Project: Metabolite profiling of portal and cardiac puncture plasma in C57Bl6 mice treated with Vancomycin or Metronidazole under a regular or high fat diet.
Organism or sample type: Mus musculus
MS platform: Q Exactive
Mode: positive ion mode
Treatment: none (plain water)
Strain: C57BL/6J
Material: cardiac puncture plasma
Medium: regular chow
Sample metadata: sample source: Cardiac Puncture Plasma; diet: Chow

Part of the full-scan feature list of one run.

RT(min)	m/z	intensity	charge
1.65	184.096	2.6e5	-
1.65	419.240	2.5e5	-
1.65	562.355	2.5e5	1
1.65	476.355	2.3e5	-
1.65	269.246	2.2e5	-
1.65	674.405	2.1e5	1
1.65	332.147	2.1e5	-
1.65	271.225	1.9e5	-
1.65	604.437	1.8e5	-
1.66	303.229	1.5e6	1
1.66	149.059	5.9e5	-
1.66	327.229	4.1e5	1
1.66	606.472	3.2e5	1
1.66	315.120	3.0e5	-
1.66	264.052	2.8e5	-
1.66	250.986	2.1e5	-
1.66	452.334	2.0e5	-
1.66	301.214	2.5e5	-
1.66	547.157	2.0e5	-
1.66	734.270	2.0e5	-
1.66	263.126	1.9e5	-
1.66	541.370	1.8e5	-
1.66	460.323	1.6e5	-
1.66	221.152	5.9e5	1
1.66	734.462	4.1e5	1
1.66	502.262	2.1e5	-
1.66	581.362	1.8e5	-
1.66	660.390	1.8e5	-
1.67	690.612	1.5e6	1
1.67	490.335	1.1e6	1
1.67	473.308	7.4e5	-
1.67	559.380	4.1e5	1
1.67	648.390	4.1e5	1
1.67	634.375	3.5e5	1
1.67	265.178	3.3e5	-
1.67	285.092	3.1e5	-
1.67	385.344	1.8e5	-
1.67	476.319	1.2e6	-
1.67	666.613	8.8e5	1
1.67	545.366	4.8e5	-
1.67	720.446	3.5e5	1
1.67	147.116	2.4e5	-
1.67	455.297	2.1e5	-
1.67	567.346	1.8e5	-
1.68	459.292	8.7e5	-
1.68	614.239	2.6e5	-
1.68	576.406	2.4e6	1
1.68	562.391	1.7e6	1
1.68	383.364	1.2e6	1
1.68	223.987	7.4e5	-
1.68	397.380	5.2e5	1
1.68	161.131	3.7e5	-
1.68	135.116	3.2e5	-
1.68	243.209	2.8e5	-
1.68	527.354	2.5e5	-
1.68	381.349	2.3e5	-
1.68	441.281	2.2e5	-
1.68	165.090	2.1e5	-
1.68	383.328	2.0e5	-
1.68	123.116	1.7e5	-
1.69	467.259	1.1e6	1
1.69	502.241	9.3e5	1
1.69	477.322	3.4e5	-
1.69	175.147	2.5e5	-
1.69	121.100	2.3e5	-
1.69	149.132	2.1e5	-
1.69	391.282	1.6e6	1
1.70	634.447	1.5e6	1
1.70	373.271	8.5e5	1
1.70	432.265	2.8e5	-
1.70	354.261	2.6e5	-
1.70	639.402	2.5e5	1
1.70	432.292	2.4e5	-
1.70	355.261	2.0e5	-
1.70	662.478	1.9e5	-
1.70	539.316	6.5e5	1
1.70	569.305	1.8e5	-
1.71	448.288	2.6e6	1
1.71	353.245	1.4e6	1
1.71	499.323	1.1e6	-
1.71	317.193	7.3e5	-
1.71	413.250	7.0e5	1
1.71	489.322	4.4e5	-
1.71	320.204	2.7e5	-
1.71	453.243	2.4e5	-
1.71	478.203	2.1e5	-
1.71	345.261	1.7e5	-
1.71	692.415	1.7e5	-
1.71	431.261	2.4e6	-
1.71	517.334	1.7e6	-
1.71	546.360	4.7e5	-
1.71	620.359	3.8e5	1
1.71	413.214	3.3e5	-
1.71	678.399	2.1e5	-
1.71	317.208	1.6e5	-
1.71	448.324	5.9e5	1
1.71	439.227	5.9e5	1
1.71	278.129	4.7e5	-
1.71	313.319	4.6e5	1
1.71	345.225	3.2e5	-
1.71	362.251	2.9e5	-
1.71	429.282	2.9e5	-
1.72	488.319	1.8e6	-
1.72	399.235	1.1e6	1
1.72	203.090	9.1e5	-
1.72	334.220	6.5e5	-
1.72	449.146	4.0e5	-
1.72	500.327	3.8e5	-
1.72	399.271	3.7e5	-
1.72	522.235	3.5e5	-
1.72	646.535	2.8e5	1
1.72	86.096	2.7e5	-
1.72	331.209	2.6e5	-
1.72	318.197	1.8e5	-
1.72	327.250	1.7e5	-
1.72	458.271	9.7e5	1
1.72	611.371	3.1e5	1
1.73	465.243	1.1e6	1
1.73	431.297	8.4e5	-
1.73	294.152	7.7e5	-
1.73	306.189	5.0e5	-
1.73	571.380	4.8e5	1
1.73	274.199	4.0e5	-
1.73	519.333	2.1e5	-
1.73	476.215	2.0e5	-
1.73	130.084	1.8e5	-
1.73	474.303	1.4e6	-
1.73	650.639	1.0e6	1
1.73	417.282	1.0e6	-
1.73	157.049	6.1e5	-
1.73	630.613	6.0e5	1
1.73	671.266	5.9e5	1
1.73	331.245	4.7e5	-
1.73	313.235	4.2e5	-
1.73	620.431	3.7e5	-
1.73	592.401	3.6e5	-
1.73	348.235	2.6e5	-
1.73	390.245	2.5e5	-
1.73	632.628	2.5e5	1
1.73	541.274	2.1e5	-
1.74	648.624	2.2e6	1
1.74	511.285	1.5e6	1
1.74	317.230	1.1e6	1
1.74	385.219	6.3e5	-
1.74	430.239	5.6e5	1
1.74	411.196	3.2e5	-
1.74	425.212	3.0e5	-
1.74	180.101	2.0e5	-
1.74	243.194	1.9e5	-
1.74	365.192	1.9e5	-
1.74	406.241	2.5e6	1
1.74	285.288	1.3e6	1
1.74	437.212	7.1e5	-
1.74	636.624	5.0e5	-
1.74	451.227	4.1e5	-
1.74	411.234	3.1e5	-
1.74	646.608	2.9e5	-
1.74	302.230	2.8e5	-
1.74	435.311	2.2e5	-
1.74	501.303	1.9e5	-
1.75	497.269	2.3e6	1
1.75	622.608	1.3e6	1
1.75	420.293	9.0e5	-
1.75	299.219	8.3e5	1
1.75	518.330	8.1e5	-
1.75	403.266	7.1e5	-
1.75	388.157	4.7e5	-
1.75	425.250	4.0e5	-
1.75	604.599	3.9e5	1
1.75	371.204	3.7e5	-
1.75	657.250	3.5e5	-
1.75	385.292	3.0e5	-
1.75	374.251	2.6e5	-
1.75	634.608	2.6e5	-
1.75	441.245	2.4e5	-
1.75	155.046	2.0e5	-
1.75	273.215	1.7e5	-
1.75	583.341	1.7e5	-
1.75	256.189	1.6e6	-
1.75	392.225	1.2e6	1
1.75	385.255	6.8e5	-
1.75	211.108	4.8e5	-
1.75	620.593	4.6e5	1
1.75	265.102	3.4e5	-
1.75	157.121	2.5e5	-
1.75	543.349	2.3e5	-
1.75	217.142	2.3e5	-
1.75	255.063	2.0e5	-
1.75	401.338	1.9e5	-
1.75	124.111	1.8e5	-
1.75	339.214	1.7e5	-
1.75	455.261	1.7e5	-
1.75	461.271	2.0e6	1
1.75	578.386	1.6e6	1
1.75	483.253	1.4e6	-
1.75	119.085	1.2e6	-
1.75	156.137	9.5e5	-
1.75	346.220	9.0e5	1
1.75	389.251	6.9e5	-
1.75	246.168	5.6e5	-
